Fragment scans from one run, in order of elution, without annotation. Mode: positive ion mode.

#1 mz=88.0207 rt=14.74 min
Mz 74.9347 Int 19 / Mz 77.9933 Int 38 / Mz 82.9953 Int 23 / Mz 84.8880 Int 26 / Mz 86.0030 Int 100

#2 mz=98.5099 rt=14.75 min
Mz 76.9999 Int 5 / Mz 77.9849 Int 7 / Mz 85.9994 Int 7 / Mz 87.0012 Int 100 / Mz 87.1149 Int 4 / Mz 88.0018 Int 10 / Mz 89.0056 Int 4 / Mz 90.9452 Int 6 / Mz 96.0070 Int 71 / Mz 97.0071 Int 16

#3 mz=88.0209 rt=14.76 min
Mz 77.9782 Int 57 / Mz 77.9940 Int 100 / Mz 78.9976 Int 44 / Mz 79.0177 Int 35 / Mz 82.9933 Int 25 / Mz 86.0017 Int 47 / Mz 86.0531 Int 32

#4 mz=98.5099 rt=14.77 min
Mz 77.9946 Int 14 / Mz 82.9913 Int 5 / Mz 86.0061 Int 3 / Mz 86.9793 Int 6 / Mz 87.0011 Int 97 / Mz 88.0036 Int 15 / Mz 90.9452 Int 10 / Mz 95.0087 Int 14 / Mz 96.0078 Int 100 / Mz 97.0057 Int 26

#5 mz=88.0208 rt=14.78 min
Mz 77.9959 Int 68 / Mz 84.0110 Int 8 / Mz 86.0031 Int 100

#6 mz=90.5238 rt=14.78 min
Mz 77.9955 Int 15 / Mz 87.0013 Int 100 / Mz 88.0022 Int 6 / Mz 88.0199 Int 7

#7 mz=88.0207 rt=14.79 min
Mz 77.0008 Int 39 / Mz 77.9979 Int 55 / Mz 86.0036 Int 100

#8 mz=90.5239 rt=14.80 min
Mz 77.9970 Int 9 / Mz 87.0021 Int 100 / Mz 88.0042 Int 6 / Mz 88.0188 Int 7

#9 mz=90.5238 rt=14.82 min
Mz 77.9960 Int 15 / Mz 79.0154 Int 5 / Mz 87.0015 Int 100 / Mz 88.0005 Int 4 / Mz 88.0206 Int 8 / Mz 89.0004 Int 4

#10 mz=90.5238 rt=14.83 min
Mz 77.9962 Int 7 / Mz 87.0018 Int 100 / Mz 88.0202 Int 5

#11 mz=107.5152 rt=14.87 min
Mz 76.9949 Int 17 / Mz 84.0131 Int 52 / Mz 86.0043 Int 43 / Mz 87.0018 Int 30 / Mz 93.0170 Int 60 / Mz 94.9838 Int 28 / Mz 95.0104 Int 100 / Mz 95.0569 Int 24 / Mz 103.9857 Int 17 / Mz 104.0148 Int 21

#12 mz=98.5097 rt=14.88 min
Mz 77.9948 Int 9 / Mz 86.0016 Int 8 / Mz 87.0014 Int 89 / Mz 90.9444 Int 5 / Mz 95.0104 Int 10 / Mz 96.0073 Int 100

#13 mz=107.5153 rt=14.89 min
Mz 75.0081 Int 43 / Mz 76.9985 Int 42 / Mz 86.0047 Int 100 / Mz 87.0075 Int 39 / Mz 89.0053 Int 42 / Mz 90.9448 Int 38 / Mz 93.0168 Int 47 / Mz 95.0083 Int 40 / Mz 105.0297 Int 42

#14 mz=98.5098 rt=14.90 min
Mz 77.9968 Int 5 / Mz 86.0042 Int 4 / Mz 87.0016 Int 100 / Mz 95.0095 Int 6 / Mz 96.0068 Int 89 / Mz 97.0064 Int 3

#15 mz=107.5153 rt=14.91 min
Mz 76.9953 Int 39 / Mz 84.1049 Int 32 / Mz 85.0494 Int 38 / Mz 86.0038 Int 100 / Mz 87.0012 Int 32 / Mz 93.0175 Int 61 / Mz 95.0287 Int 22 / Mz 97.9504 Int 18 / Mz 98.0110 Int 25 / Mz 104.0180 Int 18

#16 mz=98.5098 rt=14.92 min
Mz 77.9972 Int 7 / Mz 82.9950 Int 4 / Mz 86.0050 Int 5 / Mz 87.0015 Int 100 / Mz 88.0210 Int 3 / Mz 90.9442 Int 5 / Mz 95.0083 Int 4 / Mz 96.0069 Int 70 / Mz 97.0064 Int 7

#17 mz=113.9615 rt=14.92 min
Mz 81.9946 Int 2 / Mz 90.9446 Int 36 / Mz 100.0060 Int 1 / Mz 100.9414 Int 10 / Mz 108.0214 Int 1 / Mz 108.9576 Int 7 / Mz 113.9616 Int 100

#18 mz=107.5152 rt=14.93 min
Mz 77.9934 Int 9 / Mz 81.9462 Int 21 / Mz 82.9768 Int 11 / Mz 86.0027 Int 95 / Mz 88.9463 Int 14 / Mz 93.0188 Int 100 / Mz 95.0083 Int 29 / Mz 104.8860 Int 12

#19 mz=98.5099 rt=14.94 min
Mz 77.9957 Int 7 / Mz 87.0013 Int 96 / Mz 90.9439 Int 4 / Mz 96.0071 Int 100 / Mz 97.0066 Int 12

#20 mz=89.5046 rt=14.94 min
Mz 77.9964 Int 12 / Mz 86.0034 Int 15 / Mz 87.0017 Int 100

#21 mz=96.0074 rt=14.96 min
Mz 77.9967 Int 16 / Mz 85.9755 Int 4 / Mz 86.0035 Int 5 / Mz 87.0021 Int 100 / Mz 90.9449 Int 6 / Mz 96.0072 Int 48

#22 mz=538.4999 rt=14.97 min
Mz 398.3112 Int 22 / Mz 468.9592 Int 21 / Mz 474.0383 Int 22 / Mz 499.8436 Int 22 / Mz 507.4994 Int 37 / Mz 509.9983 Int 100 / Mz 518.9291 Int 30 / Mz 519.0073 Int 89 / Mz 519.6252 Int 24 / Mz 528.0220 Int 28

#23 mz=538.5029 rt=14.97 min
Mz 337.1751 Int 9 / Mz 404.8163 Int 11 / Mz 498.9942 Int 14 / Mz 505.7337 Int 10 / Mz 507.5004 Int 34 / Mz 508.0106 Int 10 / Mz 510.0039 Int 100 / Mz 510.4999 Int 26 / Mz 519.0059 Int 39 / Mz 526.9822 Int 11

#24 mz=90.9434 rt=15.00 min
Mz 77.9965 Int 10 / Mz 87.0019 Int 100

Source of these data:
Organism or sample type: Mus musculus
MS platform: maXis
Preparation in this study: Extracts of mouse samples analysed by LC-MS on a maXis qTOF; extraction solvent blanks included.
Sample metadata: model: MUP-uPA; genotype: Iga knockout
Data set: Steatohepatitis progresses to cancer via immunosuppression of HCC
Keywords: HCC, NAFLD, NASH
